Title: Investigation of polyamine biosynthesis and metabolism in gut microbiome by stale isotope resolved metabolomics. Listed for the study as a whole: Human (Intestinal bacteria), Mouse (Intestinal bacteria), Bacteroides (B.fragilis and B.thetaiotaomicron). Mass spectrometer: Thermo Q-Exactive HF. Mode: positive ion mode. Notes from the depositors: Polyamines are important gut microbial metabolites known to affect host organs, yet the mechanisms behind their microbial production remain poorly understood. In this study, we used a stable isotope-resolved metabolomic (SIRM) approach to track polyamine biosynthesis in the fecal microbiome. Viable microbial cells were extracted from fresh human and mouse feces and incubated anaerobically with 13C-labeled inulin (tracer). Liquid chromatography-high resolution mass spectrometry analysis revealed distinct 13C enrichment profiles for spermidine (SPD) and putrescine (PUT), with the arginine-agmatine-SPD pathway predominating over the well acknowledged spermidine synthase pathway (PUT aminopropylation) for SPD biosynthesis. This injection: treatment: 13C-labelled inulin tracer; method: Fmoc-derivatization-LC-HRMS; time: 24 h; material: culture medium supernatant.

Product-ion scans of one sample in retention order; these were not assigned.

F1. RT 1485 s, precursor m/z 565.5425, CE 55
ProductMz	abundance [%]
459.048	100.0
221.001	98.5
62.090	85.0
137.154	84.3
106.091	77.5
472.114	76.5
147.875	75.1
337.171	72.3

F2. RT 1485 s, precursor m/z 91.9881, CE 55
ProductMz	abundance [%]
89.963	100.0

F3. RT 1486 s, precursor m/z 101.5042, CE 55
ProductMz	abundance [%]
52.739	100.0
83.351	93.0
58.829	92.6
83.889	92.1
57.309	91.0
79.401	83.3
53.141	81.6
53.836	79.1
53.266	79.0
50.720	76.1
51.753	71.4

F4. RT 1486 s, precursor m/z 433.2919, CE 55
ProductMz	abundance [%]
275.236	100.0
367.264	97.8
223.764	94.7
92.893	93.0
78.029	89.1

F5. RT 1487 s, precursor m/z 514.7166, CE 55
ProductMz	abundance [%]
123.146	100.0
105.618	98.5
177.516	94.8
125.776	92.1
65.571	88.9
76.368	85.5
112.357	81.8

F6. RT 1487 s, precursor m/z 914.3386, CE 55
ProductMz	abundance [%]
329.169	100.0
118.878	97.2
119.663	87.2
489.695	87.1
99.324	84.2
86.467	81.7
110.200	81.6

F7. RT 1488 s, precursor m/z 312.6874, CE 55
ProductMz	abundance [%]
186.881	100.0
64.095	78.8
79.579	73.2
114.912	69.7
90.284	67.1
70.583	66.1
55.695	66.1
51.580	65.2

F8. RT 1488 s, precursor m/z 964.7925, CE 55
ProductMz	abundance [%]
828.003	100.0
178.806	88.5
261.939	80.4
605.174	79.7
470.773	75.0
182.965	72.3
98.108	68.0
96.043	63.9

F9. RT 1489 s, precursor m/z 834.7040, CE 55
ProductMz	abundance [%]
762.003	100.0
557.568	88.9
315.984	88.7
253.088	78.5
215.023	73.8
89.025	71.1
106.947	66.4

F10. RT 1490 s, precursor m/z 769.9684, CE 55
ProductMz	abundance [%]
229.775	100.0
200.825	90.3
472.832	85.1
203.100	80.9
72.978	69.7

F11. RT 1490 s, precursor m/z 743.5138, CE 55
ProductMz	abundance [%]
75.177	100.0
186.131	94.7
96.154	90.2

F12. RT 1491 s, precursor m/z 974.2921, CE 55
ProductMz	abundance [%]
796.253	100.0
800.060	85.5
868.923	83.4
121.130	81.1
536.990	79.1
91.977	75.7
128.159	74.1
89.022	71.9
70.010	65.1
